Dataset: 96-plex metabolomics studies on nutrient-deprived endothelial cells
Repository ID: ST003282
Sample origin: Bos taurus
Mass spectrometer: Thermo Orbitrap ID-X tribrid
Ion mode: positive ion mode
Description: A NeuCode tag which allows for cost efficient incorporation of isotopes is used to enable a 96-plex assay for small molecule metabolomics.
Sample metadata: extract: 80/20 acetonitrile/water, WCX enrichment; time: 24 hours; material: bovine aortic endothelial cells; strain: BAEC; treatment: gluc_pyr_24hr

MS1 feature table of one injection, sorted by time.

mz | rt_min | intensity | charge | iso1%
249.296 | 7.65 | 5.4e5 | - | -
242.258 | 7.65 | 3.3e5 | - | -
246.265 | 7.65 | 2.0e5 | - | -
248.229 | 7.65 | 1.3e5 | - | -
214.123 | 7.66 | 5.7e5 | - | -
237.264 | 7.68 | 7.4e5 | - | -
238.262 | 7.68 | 2.9e5 | - | -
237.233 | 7.68 | 2.5e5 | - | -
240.269 | 7.68 | 2.5e5 | - | -
246.290 | 7.68 | 5.9e5 | - | -
244.294 | 7.68 | 4.5e5 | - | -
244.255 | 7.68 | 2.6e5 | - | -
247.308 | 7.68 | 1.2e5 | - | -
243.283 | 7.70 | 3.7e5 | - | -
238.254 | 7.70 | 2.9e5 | - | -
239.277 | 7.70 | 2.3e5 | - | -
243.271 | 7.70 | 1.9e5 | - | -
241.294 | 7.70 | 1.5e5 | - | -
243.300 | 7.70 | 1.5e5 | - | -
249.299 | 7.70 | 6.2e5 | - | -
249.301 | 7.70 | 5.8e5 | - | -
248.287 | 7.70 | 3.1e5 | - | -
249.290 | 7.70 | 2.0e5 | - | -
210.243 | 7.71 | 4.1e5 | - | -
211.207 | 7.71 | 2.3e5 | - | -
213.222 | 7.71 | 1.8e5 | - | -
239.266 | 7.73 | 2.0e5 | - | -
244.321 | 7.73 | 1.3e5 | - | -
240.273 | 7.73 | 1.2e5 | - | -
249.295 | 7.73 | 5.0e5 | - | -
250.307 | 7.73 | 2.9e5 | - | -
250.299 | 7.73 | 2.2e5 | - | -
246.296 | 7.73 | 1.7e5 | - | -
246.087 | 7.73 | 1.2e5 | - | -
242.262 | 7.76 | 7.4e5 | - | -
236.257 | 7.76 | 3.3e5 | - | -
241.294 | 7.76 | 3.0e5 | - | -
241.282 | 7.76 | 2.8e5 | - | -
234.313 | 7.76 | 2.8e5 | - | -
237.269 | 7.76 | 1.9e5 | - | -
241.279 | 7.76 | 1.9e5 | - | -
240.278 | 7.76 | 1.8e5 | - | -
237.332 | 7.76 | 1.7e5 | - | -
235.316 | 7.76 | 1.1e5 | - | -
241.255 | 7.76 | 8.4e5 | - | -
249.196 | 7.76 | 4.5e5 | - | -
247.289 | 7.76 | 4.4e5 | - | -
246.282 | 7.76 | 2.2e5 | - | -
250.191 | 7.76 | 1.3e5 | - | -
216.234 | 7.76 | 2.1e5 | - | -
213.223 | 7.76 | 2.0e5 | - | -
207.231 | 7.76 | 1.8e5 | - | -
214.209 | 7.76 | 1.3e5 | - | -
213.206 | 7.76 | 1.2e5 | - | -
213.239 | 7.76 | 1.2e5 | - | -
210.203 | 7.76 | 1.1e5 | - | -
235.319 | 7.78 | 8.0e5 | - | -
240.288 | 7.78 | 5.9e5 | - | -
236.262 | 7.78 | 4.4e5 | - | -
239.279 | 7.78 | 3.4e5 | - | -
245.328 | 7.78 | 2.8e5 | - | -
243.234 | 7.78 | 1.4e5 | - | -
242.300 | 7.78 | 8.6e5 | 1 | 12
250.202 | 7.78 | 6.5e5 | - | -
246.313 | 7.78 | 3.5e5 | - | -
248.287 | 7.78 | 2.7e5 | - | -
240.285 | 7.78 | 2.6e5 | - | -
244.321 | 7.78 | 2.3e5 | - | -
248.259 | 7.78 | 2.0e5 | - | -
244.234 | 7.78 | 1.1e5 | - | -
238.257 | 7.81 | 9.1e5 | 1 | 12
238.275 | 7.81 | 3.6e5 | - | -
237.275 | 7.81 | 3.1e5 | - | -
239.266 | 7.81 | 2.6e5 | - | -
235.241 | 7.81 | 1.8e5 | - | -
241.288 | 7.81 | 1.7e5 | - | -
235.244 | 7.81 | 1.4e5 | - | -
250.304 | 7.81 | 5.9e5 | - | -
243.292 | 7.81 | 5.3e5 | - | -
245.177 | 7.81 | 5.1e5 | - | -
240.282 | 7.83 | 8.5e5 | - | -
238.270 | 7.83 | 3.9e5 | - | -
244.322 | 7.83 | 2.6e5 | - | -
250.209 | 7.83 | 3.0e5 | - | -
247.193 | 7.83 | 2.6e5 | - | -
249.179 | 7.83 | 1.9e5 | - | -
211.119 | 7.84 | 8.7e5 | 1 | 12
213.126 | 7.84 | 7.7e5 | - | -
217.151 | 7.84 | 4.9e5 | - | -
208.234 | 7.84 | 4.0e5 | - | -
211.200 | 7.84 | 1.4e5 | - | -
217.240 | 7.84 | 1.2e5 | - | -
212.204 | 7.84 | 1.2e5 | - | -
238.272 | 7.86 | 3.5e5 | - | -
239.284 | 7.86 | 2.2e5 | - | -
240.248 | 7.86 | 2.0e5 | - | -
241.273 | 7.86 | 2.0e5 | - | -
241.276 | 7.86 | 1.1e5 | - | -
250.184 | 7.86 | 5.2e5 | - | -
246.183 | 7.86 | 4.4e5 | - | -
241.303 | 7.86 | 1.6e5 | - | -
214.123 | 7.87 | 4.0e5 | - | -
210.195 | 7.87 | 2.5e5 | - | -
215.233 | 7.87 | 1.4e5 | - | -
212.202 | 7.87 | 1.2e5 | - | -
212.223 | 7.87 | 1.1e5 | - | -
213.247 | 7.87 | 1.1e5 | - | -
243.302 | 7.89 | 2.6e5 | - | -
237.254 | 7.89 | 2.0e5 | - | -
251.270 | 7.89 | 3.3e5 | - | -
250.193 | 7.89 | 2.6e5 | - | -
251.199 | 7.89 | 2.3e5 | - | -
250.196 | 7.89 | 2.1e5 | - | -
249.242 | 7.89 | 1.4e5 | - | -
210.247 | 7.89 | 5.9e5 | - | -
209.232 | 7.89 | 4.8e5 | - | -
210.245 | 7.89 | 4.7e5 | - | -
208.228 | 7.89 | 4.0e5 | - | -
213.260 | 7.89 | 3.3e5 | - | -
211.247 | 7.89 | 3.2e5 | - | -
212.210 | 7.89 | 2.6e5 | - | -
210.238 | 7.89 | 2.5e5 | - | -
213.271 | 7.89 | 2.3e5 | - | -
207.212 | 7.89 | 2.3e5 | - | -
211.241 | 7.89 | 2.2e5 | - | -
209.195 | 7.89 | 2.1e5 | - | -
210.205 | 7.89 | 2.1e5 | - | -
211.244 | 7.89 | 2.0e5 | - | -
211.211 | 7.89 | 1.7e5 | - | -
209.228 | 7.89 | 1.7e5 | - | -
212.217 | 7.89 | 1.6e5 | - | -
212.214 | 7.89 | 1.6e5 | - | -
210.232 | 7.89 | 1.5e5 | - | -
213.187 | 7.89 | 1.5e5 | - | -
211.226 | 7.89 | 1.5e5 | - | -
209.201 | 7.89 | 1.4e5 | - | -
208.210 | 7.89 | 1.4e5 | - | -
208.261 | 7.89 | 1.4e5 | - | -
209.219 | 7.89 | 1.4e5 | - | -
208.237 | 7.89 | 1.3e5 | - | -
216.197 | 7.89 | 1.3e5 | - | -
215.216 | 7.89 | 1.3e5 | - | -
210.222 | 7.89 | 1.3e5 | - | -
207.210 | 7.89 | 1.2e5 | - | -
208.189 | 7.89 | 1.1e5 | - | -
245.177 | 7.91 | 7.3e5 | - | -
242.300 | 7.91 | 6.6e5 | - | -
240.278 | 7.91 | 2.4e5 | - | -
238.267 | 7.91 | 1.2e5 | - | -
249.255 | 7.91 | 1.6e5 | - | -
242.276 | 7.91 | 1.2e5 | - | -
246.247 | 7.91 | 1.1e5 | - | -
212.256 | 7.92 | 3.8e5 | - | -
212.253 | 7.92 | 3.2e5 | - | -
212.261 | 7.92 | 2.5e5 | - | -
214.265 | 7.92 | 2.5e5 | - | -
210.196 | 7.92 | 2.3e5 | - | -
208.226 | 7.92 | 2.0e5 | - | -
213.247 | 7.92 | 1.9e5 | - | -
217.294 | 7.92 | 1.8e5 | - | -
212.229 | 7.92 | 1.8e5 | - | -
210.225 | 7.92 | 1.5e5 | - | -
209.221 | 7.92 | 1.5e5 | - | -
217.297 | 7.92 | 1.4e5 | - | -
214.275 | 7.92 | 1.4e5 | - | -
209.196 | 7.92 | 1.3e5 | - | -
209.216 | 7.92 | 1.2e5 | - | -
213.244 | 7.92 | 1.2e5 | - | -
210.159 | 7.92 | 1.1e5 | - | -
246.238 | 7.94 | 5.3e5 | - | -
249.249 | 7.94 | 2.3e5 | - | -
251.255 | 7.94 | 1.4e5 | - | -
209.234 | 7.95 | 4.7e5 | - | -
213.265 | 7.95 | 2.7e5 | - | -
210.230 | 7.95 | 2.1e5 | - | -
212.241 | 7.95 | 2.0e5 | - | -
210.250 | 7.95 | 1.7e5 | - | -
212.238 | 7.95 | 1.6e5 | - | -
213.268 | 7.95 | 1.4e5 | - | -
245.235 | 7.96 | 1.4e5 | - | -
245.150 | 7.96 | 6.2e5 | - | -
247.286 | 7.96 | 2.9e5 | - | -
248.313 | 7.96 | 2.4e5 | - | -
211.235 | 7.97 | 4.7e5 | - | -
207.213 | 7.97 | 2.7e5 | - | -
208.261 | 7.97 | 2.3e5 | - | -
216.222 | 7.97 | 2.3e5 | - | -
212.249 | 7.97 | 2.0e5 | - | -
211.256 | 7.97 | 1.6e5 | - | -
214.270 | 7.97 | 1.2e5 | - | -
213.239 | 7.99 | 7.0e5 | - | -
212.257 | 7.99 | 3.3e5 | - | -
208.217 | 7.99 | 2.0e5 | - | -
207.230 | 7.99 | 1.1e5 | - | -
250.248 | 8.01 | 7.6e5 | - | -
251.279 | 8.01 | 2.2e5 | - | -
214.246 | 8.01 | 6.9e5 | - | -
211.207 | 8.01 | 2.0e5 | - | -
208.252 | 8.01 | 1.3e5 | - | -
251.276 | 8.02 | 7.2e5 | - | -
